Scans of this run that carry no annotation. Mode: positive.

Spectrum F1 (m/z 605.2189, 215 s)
• (84.079,15)
• (116.041,18)
• (157.048,9)
• (172.105,11)
• (191.020,11)
• (207.066,11)
• (237.029,12)
• (249.105,11)
• (279.134,14)
• (286.105,9)
• (289.822,11)
• (307.157,21)
• (321.129,12)
• (323.147,15)
• (347.123,10)
• (348.153,10)
• (365.146,11)
• (381.018,11)
• (383.218,9)
• (395.150,11)
• (410.309,15)
• (423.205,12)
• (431.113,12)
• (444.179,9)
• (445.178,18)
• (447.142,10)
• (452.149,13)
• (456.013,16)
• (490.992,13)
• (493.051,13)
• (515.083,12)
• (541.388,10)
• (590.109,13)
• (595.147,15)
• (603.198,16)
• (605.219,100)

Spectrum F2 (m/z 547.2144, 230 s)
• (123.043,17)
• (130.049,10)
• (138.055,15)
• (142.996,15)
• (152.039,13)
• (153.090,15)
• (175.080,12)
• (198.129,14)
• (208.072,11)
• (213.070,11)
• (223.092,13)
• (225.118,11)
• (234.085,11)
• (243.084,21)
• (243.105,11)
• (253.071,15)
• (261.029,15)
• (263.159,12)
• (292.084,13)
• (305.043,12)
• (314.037,11)
• (316.031,11)
• (319.088,13)
• (335.150,12)
• (336.188,12)
• (337.109,12)
• (339.975,11)
• (348.083,10)
• (348.160,13)
• (363.117,16)
• (387.021,12)
• (390.989,14)
• (425.949,19)
• (506.283,15)
• (545.196,19)
• (547.216,100)

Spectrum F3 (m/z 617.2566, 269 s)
• (79.060,8)
• (102.068,7)
• (107.049,7)
• (111.079,6)
• (113.101,8)
• (129.069,8)
• (129.103,6)
• (131.059,8)
• (165.098,8)
• (185.080,7)
• (205.043,8)
• (217.114,6)
• (222.024,6)
• (227.145,8)
• (238.092,6)
• (246.074,6)
• (247.095,7)
• (251.057,7)
• (251.098,6)
• (267.036,6)
• (271.103,8)
• (280.048,8)
• (282.071,8)
• (291.031,7)
• (303.112,8)
• (316.084,7)
• (323.163,7)
• (329.252,6)
• (335.093,20)
• (355.078,7)
• (383.101,6)
• (401.104,7)
• (435.782,8)
• (501.178,8)
• (615.246,8)
• (617.258,100)

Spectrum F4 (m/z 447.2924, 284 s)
• (99.042,11)
• (113.919,7)
• (123.063,11)
• (125.098,10)
• (139.091,10)
• (147.894,7)
• (149.061,9)
• (166.868,11)
• (178.071,8)
• (179.027,7)
• (207.132,7)
• (211.004,8)
• (213.071,9)
• (214.114,8)
• (220.948,9)
• (221.095,10)
• (223.139,7)
• (231.138,8)
• (233.073,8)
• (241.034,8)
• (295.013,7)
• (301.067,8)
• (303.046,9)
• (313.151,7)
• (319.120,7)
• (333.007,8)
• (335.184,8)
• (344.248,7)
• (352.212,10)
• (355.349,12)
• (383.140,8)
• (401.212,11)
• (433.077,7)
• (444.037,10)
• (445.253,14)
• (447.290,100)

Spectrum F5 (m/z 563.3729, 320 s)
• (99.986,8)
• (106.030,11)
• (108.053,9)
• (109.062,10)
• (125.023,10)
• (159.069,8)
• (195.121,9)
• (250.114,8)
• (255.118,10)
• (261.125,9)
• (267.050,9)
• (285.178,10)
• (302.953,10)
• (307.213,9)
• (315.067,8)
• (325.099,9)
• (333.170,9)
• (339.122,9)
• (347.104,9)
• (349.196,8)
• (350.062,10)
• (385.186,11)
• (397.276,9)
• (399.235,9)
• (403.205,10)
• (413.027,10)
• (421.485,10)
• (441.085,9)
• (472.991,12)
• (477.432,8)
• (488.274,9)
• (493.157,9)
• (494.982,9)
• (555.793,8)
• (561.336,20)
• (563.374,100)

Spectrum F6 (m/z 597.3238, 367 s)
• (120.059,12)
• (123.081,10)
• (125.098,10)
• (141.058,8)
• (154.938,8)
• (179.125,8)
• (183.100,10)
• (191.047,8)
• (211.089,19)
• (215.139,10)
• (227.121,12)
• (241.148,10)
• (263.124,8)
• (278.139,8)
• (309.129,9)
• (320.001,11)
• (335.234,9)
• (347.104,12)
• (364.167,9)
• (369.238,9)
• (383.844,9)
• (389.246,10)
• (408.210,8)
• (409.222,21)
• (409.279,8)
• (416.261,9)
• (427.230,13)
• (437.184,10)
• (437.218,18)
• (438.209,8)
• (438.250,8)
• (439.208,10)
• (463.288,14)
• (568.641,11)
• (595.342,24)
• (597.323,100)

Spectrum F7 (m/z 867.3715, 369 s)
• (47.909,5)
• (101.072,6)
• (123.046,8)
• (125.101,5)
• (155.012,8)
• (205.123,5)
• (233.125,6)
• (244.226,6)
• (249.027,5)
• (279.128,7)
• (283.174,6)
• (365.162,6)
• (387.820,6)
• (393.284,6)
• (394.227,5)
• (403.732,6)
• (436.438,7)
• (437.198,10)
• (437.261,5)
• (438.217,8)
• (451.221,5)
• (451.253,6)
• (452.264,6)
• (453.169,100)
• (454.175,16)
• (454.219,6)
• (455.166,10)
• (456.163,5)
• (457.198,9)
• (539.267,6)
• (572.279,6)
• (709.261,6)
• (728.624,6)
• (808.380,9)
• (847.484,5)
• (865.249,6)

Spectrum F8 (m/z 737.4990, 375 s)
• (97.994,14)
• (105.070,15)
• (135.081,13)
• (137.099,13)
• (175.133,13)
• (181.083,11)
• (184.070,13)
• (187.157,14)
• (219.149,16)
• (227.127,13)
• (230.145,12)
• (239.170,11)
• (291.124,14)
• (303.164,11)
• (305.182,13)
• (338.335,14)
• (353.193,12)
• (379.116,13)
• (401.212,14)
• (413.217,11)
• (420.233,13)
• (437.136,11)
• (438.195,19)
• (438.259,12)
• (440.517,12)
• (472.999,13)
• (493.175,14)
• (532.136,16)
• (550.300,18)
• (641.295,13)
• (642.322,11)
• (643.373,12)
• (700.342,13)
• (702.753,12)
• (735.381,17)
• (737.501,100)

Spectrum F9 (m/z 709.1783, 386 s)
• (142.918,9)
• (149.066,7)
• (161.135,7)
• (168.110,7)
• (177.085,7)
• (178.118,7)
• (197.030,9)
• (201.050,8)
• (204.083,7)
• (256.084,8)
• (293.220,9)
• (295.252,7)
• (301.098,7)
• (334.107,7)
• (337.105,100)
• (337.403,7)
• (338.107,33)
• (361.243,7)
• (363.212,6)
• (367.262,6)
• (390.227,7)
• (393.213,7)
• (394.224,11)
• (395.064,13)
• (399.074,17)
• (408.064,8)
• (409.060,20)
• (409.114,7)
• (410.055,12)
• (411.051,12)
• (417.085,6)
• (432.229,7)
• (453.288,6)
• (465.297,7)
• (521.378,6)
• (586.325,7)

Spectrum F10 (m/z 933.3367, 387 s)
• (139.059,9)
• (184.084,9)
• (186.075,8)
• (227.133,8)
• (245.128,8)
• (274.090,9)
• (303.711,8)
• (312.142,8)
• (337.116,8)
• (338.101,11)
• (387.663,11)
• (432.709,10)
• (489.940,8)
• (515.282,8)
• (525.198,10)
• (529.256,11)
• (538.063,8)
• (545.048,8)
• (565.272,8)
• (573.792,8)
• (597.332,9)
• (616.173,10)
• (617.181,15)
• (618.262,8)
• (619.122,10)
• (619.223,100)
• (620.222,28)
• (621.216,19)
• (621.243,18)
• (621.324,9)
• (622.234,12)
• (622.351,8)
• (637.235,27)
• (638.242,12)
• (665.284,8)
• (915.363,11)

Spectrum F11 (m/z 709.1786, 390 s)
• (79.056,5)
• (98.057,5)
• (108.045,5)
• (112.040,5)
• (155.103,5)
• (165.126,4)
• (168.061,5)
• (243.102,5)
• (246.090,5)
• (264.263,4)
• (286.216,5)
• (306.715,5)
• (311.229,5)
• (334.098,5)
• (337.104,100)
• (338.107,19)
• (372.088,5)
• (391.049,8)
• (393.045,4)
• (393.191,5)
• (395.236,12)
• (396.054,5)
• (399.076,9)
• (399.429,5)
• (409.056,13)
• (410.061,7)
• (411.048,10)
• (413.027,4)
• (417.082,8)
• (436.234,5)
• (439.141,5)
• (470.163,4)
• (495.264,5)
• (582.346,5)
• (609.293,4)
• (705.374,5)

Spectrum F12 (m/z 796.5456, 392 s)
• (106.071,37)
• (167.101,35)
• (167.127,45)
• (172.118,39)
• (219.137,43)
• (233.076,32)
• (249.109,28)
• (250.246,32)
• (258.172,31)
• (295.030,39)
• (337.105,100)
• (342.170,38)
• (353.122,39)
• (365.124,34)
• (369.234,32)
• (388.152,43)
• (409.238,38)
• (411.111,29)
• (411.207,29)
• (427.189,37)
• (445.244,28)
• (478.484,32)
• (484.145,31)
• (484.319,39)
• (521.346,33)
• (526.246,39)
• (528.094,30)
• (563.279,36)
• (607.548,50)
• (657.563,36)
• (697.415,34)
• (705.000,33)
• (772.386,39)
• (788.764,34)
• (794.480,29)
• (796.551,93)

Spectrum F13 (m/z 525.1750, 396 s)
• (99.046,9)
• (120.977,7)
• (125.098,8)
• (138.979,7)
• (149.103,6)
• (151.119,8)
• (153.053,7)
• (175.112,7)
• (178.092,7)
• (184.072,8)
• (210.998,7)
• (214.108,9)
• (225.080,8)
• (243.190,6)
• (247.136,8)
• (247.167,7)
• (256.928,6)
• (261.113,7)
• (271.093,6)
• (274.001,7)
• (289.099,6)
• (308.808,8)
• (313.200,7)
• (317.174,6)
• (333.096,8)
• (334.096,9)
• (337.101,10)
• (374.086,10)
• (387.252,6)
• (427.995,6)
• (444.104,6)
• (492.204,7)
• (507.268,6)
• (510.506,8)
• (523.293,7)
• (525.170,100)

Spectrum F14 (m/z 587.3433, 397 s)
• (83.089,18)
• (111.114,14)
• (119.087,17)
• (125.095,29)
• (148.078,17)
• (155.111,26)
• (163.079,14)
• (171.101,33)
• (185.118,16)
• (189.115,16)
• (214.143,14)
• (227.128,100)
• (228.129,15)
• (229.130,12)
• (245.141,35)
• (261.196,14)
• (263.114,12)
• (309.094,12)
• (309.181,13)
• (309.227,13)
• (335.224,14)
• (337.102,24)
• (357.204,12)
• (357.236,13)
• (359.140,15)
• (381.232,13)
• (397.224,19)
• (399.239,30)
• (399.291,14)
• (400.241,13)
• (401.057,13)
• (415.226,44)
• (443.020,12)
• (483.690,14)
• (489.283,14)
• (584.383,14)

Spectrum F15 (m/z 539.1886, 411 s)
• (97.101,11)
• (121.104,12)
• (137.106,15)
• (145.098,12)
• (154.960,10)
• (158.990,10)
• (173.139,10)
• (195.080,14)
• (208.175,15)
• (223.015,12)
• (225.112,10)
• (235.102,11)
• (237.044,11)
• (237.151,15)
• (239.127,10)
• (241.141,12)
• (269.009,11)
• (274.063,13)
• (275.127,14)
• (280.158,11)
• (294.211,10)
• (323.145,11)
• (347.113,15)
• (349.114,10)
• (362.220,11)
• (381.228,12)
• (393.911,12)
• (401.227,12)
• (445.219,10)
• (454.952,10)
• (492.341,17)
• (504.339,11)
• (525.120,10)
• (537.265,12)
• (537.376,10)
• (539.188,100)

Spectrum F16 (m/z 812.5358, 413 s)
• (105.072,13)
• (120.964,12)
• (125.096,13)
• (131.037,14)
• (131.082,14)
• (135.116,12)
• (141.086,14)
• (149.095,11)
• (167.070,12)
• (179.125,13)
• (183.084,14)
• (184.075,49)
• (184.110,19)
• (185.077,12)
• (207.998,100)
• (208.991,12)
• (209.025,14)
• (239.739,11)
• (267.163,12)
• (276.176,13)
• (341.304,15)
• (469.327,12)
• (471.288,12)
• (481.288,11)
• (499.254,11)
• (554.397,14)
• (593.126,12)
• (605.551,20)
• (606.546,11)
• (617.070,11)
• (629.538,13)
• (631.558,20)
• (632.958,11)
• (675.019,15)
• (752.520,12)
• (812.533,23)

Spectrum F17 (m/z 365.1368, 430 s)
• (105.036,14)
• (106.039,9)
• (118.076,9)
• (135.121,8)
• (155.059,6)
• (164.082,5)
• (171.008,7)
• (171.033,10)
• (171.121,8)
• (183.184,5)
• (216.029,6)
• (231.916,8)
• (243.097,9)
• (245.115,6)
• (257.228,6)
• (275.180,7)
• (289.136,4)
• (323.131,4)
• (341.241,4)
• (359.211,7)
• (363.254,5)
• (363.424,7)
• (365.135,100)

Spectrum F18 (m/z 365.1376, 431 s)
• (68.997,8)
• (98.933,6)
• (105.021,8)
• (105.031,8)
• (106.038,8)
• (107.033,6)
• (159.012,6)
• (160.991,6)
• (163.071,8)
• (164.077,9)
• (165.075,7)
• (177.125,4)
• (179.999,8)
• (202.979,4)
• (215.016,5)
• (238.891,8)
• (240.784,9)
• (243.100,13)
• (250.743,6)
• (262.174,8)
• (265.937,8)
• (266.323,4)
• (294.249,6)
• (304.724,4)
• (306.855,7)
• (336.309,5)
• (339.060,7)
• (358.741,4)
• (365.138,100)

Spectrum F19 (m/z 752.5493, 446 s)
• (61.050,13)
• (111.119,17)
• (137.094,12)
• (153.127,17)
• (164.013,14)
• (164.032,14)
• (165.164,12)
• (175.154,13)
• (184.076,15)
• (191.177,15)
• (239.241,13)
• (293.286,17)
• (308.298,19)
• (313.172,13)
• (365.312,18)
• (367.318,100)
• (368.312,19)
• (390.275,38)
• (393.339,13)
• (415.255,15)
• (426.147,13)
• (426.315,13)
• (439.233,18)
• (443.234,12)
• (495.217,13)
• (499.317,13)
• (530.803,13)
• (534.831,14)
• (578.530,24)
• (631.330,15)
• (638.266,13)
• (683.412,17)
• (708.473,15)
• (709.523,38)
• (710.523,25)
• (749.462,26)

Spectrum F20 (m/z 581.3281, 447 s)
• (64.023,12)
• (109.101,9)
• (125.094,13)
• (127.150,14)
• (136.121,13)
• (141.167,11)
• (162.100,12)
• (167.068,10)
• (172.027,14)
• (195.063,11)
• (199.129,14)
• (209.137,13)
• (217.003,11)
• (229.127,9)
• (245.146,9)
• (301.138,27)
• (304.155,10)
• (339.217,13)
• (371.240,18)
• (372.219,12)
• (386.263,10)
• (393.228,24)
• (393.279,9)
• (394.228,24)
• (396.155,10)
• (406.281,9)
• (428.469,10)
• (436.276,9)
• (437.233,12)
• (438.218,19)
• (441.327,10)
• (491.305,13)
• (527.328,11)
• (567.254,13)
• (579.309,17)
• (581.326,100)

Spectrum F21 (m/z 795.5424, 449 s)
• (101.096,12)
• (123.112,13)
• (124.129,12)
• (133.086,13)
• (133.975,12)
• (140.073,11)
• (146.108,13)
• (173.022,14)
• (184.073,30)
• (185.112,15)
• (235.163,11)
• (247.252,14)
• (257.170,13)
• (265.252,22)
• (266.255,20)
• (295.229,13)
• (339.306,13)
• (340.314,13)
• (351.224,13)
• (375.079,13)
• (605.548,32)
• (605.613,14)
• (605.899,14)
• (606.553,97)
• (607.555,70)
• (607.628,12)
• (610.301,12)
• (613.226,12)
• (663.419,14)
• (707.336,13)
• (746.429,14)
• (790.614,12)
• (791.595,13)
• (793.456,21)
• (793.510,15)
• (795.545,100)

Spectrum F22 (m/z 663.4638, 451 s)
• (119.083,9)
• (123.079,8)
• (132.102,7)
• (176.079,9)
• (184.073,12)
• (203.149,7)
• (211.108,7)
• (211.140,8)
• (213.126,8)
• (228.141,6)
• (242.121,7)
• (251.108,7)
• (267.157,8)
• (275.200,8)
• (293.173,13)
• (307.119,6)
• (307.262,6)
• (308.162,8)
• (311.230,7)
• (319.241,6)
• (323.196,8)
• (327.103,6)
• (348.176,6)
• (387.182,8)
• (402.655,6)
• (457.335,6)
• (469.341,6)
• (471.315,7)
• (497.333,9)
• (547.334,6)
• (605.414,6)
• (619.394,6)
• (623.249,7)
• (652.441,6)
• (661.449,13)
• (663.469,100)

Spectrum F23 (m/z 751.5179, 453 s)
• (111.083,8)
• (113.131,9)
• (120.967,6)
• (135.118,7)
• (154.068,7)
• (175.120,7)
• (178.113,6)
• (184.070,13)
• (191.100,6)
• (201.168,8)
• (202.153,7)
• (231.135,6)
• (239.238,7)
• (250.158,6)
• (263.314,7)
• (281.211,6)
• (292.315,7)
• (299.235,6)
• (307.259,6)
• (307.295,7)
• (327.171,8)
• (367.313,16)
• (415.232,6)
• (479.206,7)
• (482.139,6)
• (524.342,8)
• (549.503,7)
• (598.343,6)
• (611.541,9)
• (650.285,7)
• (709.518,15)
• (711.474,7)
• (748.518,6)
• (748.939,6)
• (749.451,13)
• (751.517,100)

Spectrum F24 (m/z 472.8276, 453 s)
• (89.065,46)
• (97.101,35)
• (108.086,40)
• (122.060,39)
• (133.087,100)
• (144.075,37)
• (145.074,38)
• (161.097,42)
• (177.109,36)
• (209.151,36)
• (210.119,42)
• (215.107,36)
• (227.127,38)
• (227.239,38)
• (232.134,35)
• (233.028,49)
• (243.174,33)
• (271.178,48)
• (289.123,41)
• (289.163,45)
• (333.176,75)
• (335.195,38)
• (345.225,45)
• (348.165,46)
• (353.261,38)
• (362.841,45)
• (364.991,33)
• (372.216,46)
• (376.084,33)
• (377.222,36)
• (378.041,38)
• (380.328,41)
• (414.147,53)
• (416.306,34)
• (426.303,33)
• (471.293,78)

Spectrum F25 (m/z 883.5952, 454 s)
• (89.060,9)
• (133.086,8)
• (135.099,10)
• (166.062,8)
• (176.063,11)
• (177.114,12)
• (205.993,10)
• (208.144,8)
• (221.107,8)
• (224.162,9)
• (227.236,12)
• (229.154,10)
• (267.170,10)
• (294.983,11)
• (296.193,8)
• (363.246,9)
• (365.276,12)
• (409.259,9)
• (440.263,10)
• (441.281,9)
• (464.307,9)
• (479.389,9)
• (529.352,9)
• (552.284,8)
• (553.336,9)
• (559.281,9)
• (586.311,9)
• (640.901,10)
• (705.423,10)
• (725.452,10)
• (760.292,10)
• (800.538,9)
• (879.641,15)
• (880.634,14)
• (881.667,10)
• (883.595,100)

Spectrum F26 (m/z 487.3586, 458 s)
• (95.078,7)
• (102.072,12)
• (125.058,6)
• (142.994,6)
• (143.084,11)
• (143.105,10)
• (145.014,8)
• (145.100,7)
• (190.164,8)
• (195.127,7)
• (274.188,8)
• (280.947,6)
• (315.187,9)
• (327.142,8)
• (338.994,6)
• (349.196,7)
• (349.958,7)
• (369.215,7)
• (385.193,6)
• (389.324,9)
• (408.969,5)
• (416.310,11)
• (432.287,6)
• (438.941,12)
• (447.151,5)
• (453.279,9)
• (465.447,5)
• (484.381,9)
• (485.339,7)
• (487.361,100)

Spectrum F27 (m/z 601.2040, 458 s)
• (148.157,12)
• (153.984,10)
• (187.035,9)
• (188.086,14)
• (189.093,12)
• (201.055,10)
• (223.018,12)
• (223.098,10)
• (232.140,12)
• (233.080,44)
• (243.108,11)
• (267.180,9)
• (273.146,13)
• (305.210,9)
• (313.225,16)
• (331.221,11)
• (351.239,10)
• (368.253,13)
• (374.270,9)
• (381.097,53)
• (382.097,12)
• (405.275,10)
• (414.981,12)
• (437.290,11)
• (438.276,13)
• (439.283,16)
• (440.321,13)
• (476.156,10)
• (479.159,12)
• (495.739,11)
• (499.064,13)
• (505.206,10)
• (514.358,10)
• (599.097,12)
• (599.608,10)
• (601.203,100)

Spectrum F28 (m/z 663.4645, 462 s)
• (89.059,2)
• (109.095,1)
• (131.071,2)
• (132.905,1)
• (133.094,1)
• (134.085,1)
• (137.131,1)
• (145.117,1)
• (174.101,1)
• (211.111,1)
• (236.142,1)
• (317.297,1)
• (323.252,1)
• (337.097,1)
• (337.228,1)
• (363.113,1)
• (363.151,2)
• (367.227,1)
• (368.703,1)
• (369.203,1)
• (433.249,1)
• (467.280,1)
• (499.281,1)
• (510.932,1)
• (511.462,1)
• (537.381,1)
• (555.348,1)
• (572.949,1)
• (587.071,1)
• (598.469,2)
• (613.073,1)
• (619.018,2)
• (638.085,1)
• (661.346,1)
• (661.393,2)
• (663.465,100)

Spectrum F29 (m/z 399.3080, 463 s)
• (103.086,10)
• (112.074,10)
• (118.920,14)
• (121.119,8)
• (135.118,13)
• (165.960,8)
• (172.071,10)
• (173.129,15)
• (175.073,11)
• (187.024,11)
• (189.090,10)
• (198.149,13)
• (221.122,13)
• (237.090,5)
• (240.112,11)
• (247.130,10)
• (261.106,11)
• (283.271,8)
• (296.290,12)
• (299.066,9)
• (326.028,9)
• (331.221,15)
• (346.146,9)
• (353.205,12)
• (373.179,9)
• (397.145,7)
• (397.299,11)
• (397.458,10)
• (399.309,100)

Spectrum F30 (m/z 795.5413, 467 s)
• (90.070,10)
• (107.082,9)
• (110.107,13)
• (111.121,8)
• (140.066,8)
• (148.080,9)
• (154.029,11)
• (157.008,8)
• (163.112,9)
• (184.071,10)
• (186.090,11)
• (198.140,10)
• (227.127,10)
• (242.289,9)
• (265.253,8)
• (268.270,8)
• (321.155,10)
• (342.307,15)
• (352.283,10)
• (361.158,11)
• (435.309,9)
• (532.365,11)
• (567.348,8)
• (593.906,8)
• (605.553,29)
• (606.553,85)
• (607.395,9)
• (607.555,39)
• (608.561,36)
• (609.556,15)
• (619.389,12)
• (656.753,9)
• (773.000,9)
• (791.542,8)
• (793.496,19)
• (795.541,100)

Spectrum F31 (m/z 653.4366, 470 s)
• (121.030,8)
• (138.139,13)
• (140.074,12)
• (147.080,10)
• (168.113,13)
• (184.069,27)
• (195.058,11)
• (203.144,10)
• (209.025,11)
• (231.171,9)
• (235.126,10)
• (249.925,8)
• (264.263,8)
• (279.148,13)
• (283.248,9)
• (297.185,12)
• (311.254,11)
• (322.717,10)
• (340.654,13)
• (356.275,10)
• (371.100,9)
• (377.172,11)
• (399.792,10)
• (428.324,9)
• (431.291,12)
• (435.326,8)
• (449.310,10)
• (455.305,8)
• (459.279,9)
• (477.307,8)
• (506.364,10)
• (515.363,12)
• (541.180,10)
• (636.464,10)
• (651.410,9)
• (653.438,100)

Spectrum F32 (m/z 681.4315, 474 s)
• (121.128,7)
• (127.035,6)
• (137.136,7)
• (138.062,6)
• (151.114,6)
• (176.116,5)
• (189.140,5)
• (212.094,6)
• (213.114,7)
• (227.133,6)
• (279.197,6)
• (293.063,7)
• (293.203,6)
• (325.203,5)
• (332.075,5)
• (363.250,9)
• (367.220,5)
• (381.263,5)
• (383.237,6)
• (411.921,5)
• (421.269,7)
• (436.143,5)
• (443.350,8)
• (445.245,5)
• (446.227,7)
• (463.194,5)
• (491.291,5)
• (493.324,5)
• (524.323,5)
• (533.333,5)
• (545.568,5)
• (553.340,5)
• (620.334,6)
• (678.385,5)
• (679.449,10)
• (681.433,100)

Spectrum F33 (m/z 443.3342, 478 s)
• (95.086,3)
• (107.084,4)
• (109.099,3)
• (127.033,3)
• (149.134,3)
• (173.079,3)
• (179.071,9)
• (215.110,2)
• (218.003,2)
• (231.949,3)
• (233.061,3)
• (242.951,2)
• (259.030,6)
• (271.113,3)
• (277.046,3)
• (283.268,3)
• (283.951,3)
• (287.100,4)
• (289.112,2)
• (310.879,2)
• (311.257,2)
• (315.097,6)
• (315.162,2)
• (328.196,3)
• (333.105,4)
• (338.935,3)
• (343.165,3)
• (372.173,3)
• (373.221,2)
• (389.167,4)
• (390.184,3)
• (399.239,3)
• (400.233,2)
• (415.807,3)
• (439.212,2)
• (443.335,100)

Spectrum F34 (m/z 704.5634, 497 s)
• (104.108,21)
• (123.119,14)
• (135.116,18)
• (149.022,21)
• (149.146,14)
• (155.010,14)
• (161.127,16)
• (184.075,100)
• (185.124,18)
• (186.077,14)
• (194.156,15)
• (204.085,16)
• (205.169,15)
• (209.114,16)
• (221.057,13)
• (257.237,16)
• (258.159,13)
• (282.295,13)
• (283.258,19)
• (302.165,15)
• (303.230,13)
• (307.224,17)
• (313.275,22)
• (314.276,27)
• (339.876,14)
• (351.239,19)
• (377.315,21)
• (384.180,13)
• (392.297,16)
• (392.325,15)
• (393.296,20)
• (396.005,15)
• (404.220,19)
• (414.269,13)
• (563.541,22)
• (572.383,15)

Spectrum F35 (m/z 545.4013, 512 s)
• (63.058,9)
• (65.907,8)
• (97.103,7)
• (133.084,6)
• (133.102,7)
• (170.882,11)
• (188.957,7)
• (193.169,8)
• (207.067,8)
• (209.131,8)
• (228.126,7)
• (233.228,6)
• (237.149,11)
• (239.115,7)
• (253.182,9)
• (254.982,8)
• (266.849,7)
• (283.271,6)
• (301.219,6)
• (305.251,12)
• (321.233,6)
• (347.261,7)
• (350.260,6)
• (353.866,6)
• (360.135,7)
• (366.147,10)
• (384.293,8)
• (416.197,11)
• (429.152,7)
• (460.097,9)
• (481.398,6)
• (487.334,6)
• (506.342,7)
• (543.398,7)
• (543.430,6)
• (545.401,100)

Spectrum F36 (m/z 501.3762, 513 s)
• (141.018,6)
• (155.005,9)
• (163.086,7)
• (189.132,7)
• (201.002,7)
• (201.123,16)
• (205.103,8)
• (263.230,7)
• (297.988,9)
• (308.909,10)
• (345.654,9)
• (399.037,5)
• (414.325,9)
• (429.291,9)
• (433.010,6)
• (435.346,6)
• (442.209,4)
• (445.244,8)
• (457.275,5)
• (468.316,9)
• (474.566,8)
• (486.720,7)
• (487.510,5)
• (499.254,7)
• (499.379,8)
• (501.374,100)

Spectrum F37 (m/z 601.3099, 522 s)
• (61.970,12)
• (102.957,12)
• (117.087,10)
• (124.078,15)
• (126.085,13)
• (177.024,11)
• (179.067,63)
• (197.078,14)
• (213.219,17)
• (214.111,13)
• (223.127,11)
• (227.127,13)
• (233.091,11)
• (259.032,43)
• (315.095,73)
• (318.985,10)
• (356.838,10)
• (358.266,10)
• (364.296,12)
• (372.108,11)
• (415.119,11)
• (427.189,14)
• (443.179,12)
• (455.283,11)
• (461.322,11)
• (471.173,38)
• (472.173,14)
• (499.250,31)
• (501.295,14)
• (521.441,12)
• (527.237,24)
• (528.233,24)
• (545.246,36)
• (545.303,13)
• (545.364,11)
• (601.312,100)

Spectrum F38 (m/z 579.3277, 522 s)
• (81.034,8)
• (121.058,12)
• (134.989,12)
• (140.066,9)
• (162.987,22)
• (179.104,13)
• (180.990,31)
• (181.994,12)
• (184.151,13)
• (191.011,9)
• (198.997,10)
• (204.981,10)
• (207.021,16)
• (216.986,13)
• (219.007,18)
• (229.157,10)
• (230.262,9)
• (234.992,17)
• (237.050,26)
• (244.985,17)
• (262.994,100)
• (263.992,14)
• (281.004,18)
• (293.114,13)
• (319.054,19)
• (326.287,10)
• (339.224,10)
• (366.226,12)
• (375.121,17)
• (381.216,9)
• (393.136,10)
• (421.205,11)
• (497.297,9)
• (521.287,8)
• (523.260,9)
• (531.393,12)

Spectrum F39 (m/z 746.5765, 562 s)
• (111.072,10)
• (111.114,16)
• (148.087,14)
• (155.061,11)
• (163.152,11)
• (164.121,11)
• (183.968,10)
• (184.073,100)
• (185.072,10)
• (196.003,13)
• (265.258,11)
• (274.086,9)
• (290.059,8)
• (294.204,13)
• (313.270,10)
• (314.288,9)
• (318.325,8)
• (381.337,9)
• (406.300,12)
• (452.323,10)
• (453.325,9)
• (463.198,11)
• (470.353,11)
• (477.324,12)
• (503.255,11)
• (519.378,9)
• (534.849,9)
• (535.208,9)
• (577.569,10)
• (593.402,9)
• (603.531,20)
• (605.543,31)
• (606.551,25)
• (685.434,10)
• (686.314,9)
• (709.488,16)

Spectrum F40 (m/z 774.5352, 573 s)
• (114.063,9)
• (120.971,13)
• (146.984,9)
• (163.162,11)
• (163.998,13)
• (184.072,100)
• (198.051,13)
• (250.922,12)
• (259.131,9)
• (337.330,11)
• (339.309,9)
• (367.311,10)
• (385.267,11)
• (386.290,14)
• (390.298,11)
• (399.136,9)
• (421.232,10)
• (465.288,11)
• (517.251,11)
• (586.614,12)
• (603.518,11)
• (609.289,13)
• (631.565,9)
• (632.565,19)
• (632.844,9)
• (633.578,42)
• (634.587,13)
• (635.589,14)
• (730.014,10)
• (732.498,11)
• (735.507,10)
• (735.541,15)
• (771.989,9)
• (772.619,14)
• (772.735,10)
• (774.538,29)

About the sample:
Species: Mus musculus
MS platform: maXis
Study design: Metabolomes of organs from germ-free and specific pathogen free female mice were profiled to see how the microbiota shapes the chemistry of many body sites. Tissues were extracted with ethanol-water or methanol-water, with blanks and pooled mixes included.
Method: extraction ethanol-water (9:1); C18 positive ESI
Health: healthy
Genotype: specific pathogen free
Extract: ethanol-water (9:1)
Sex: female
Project: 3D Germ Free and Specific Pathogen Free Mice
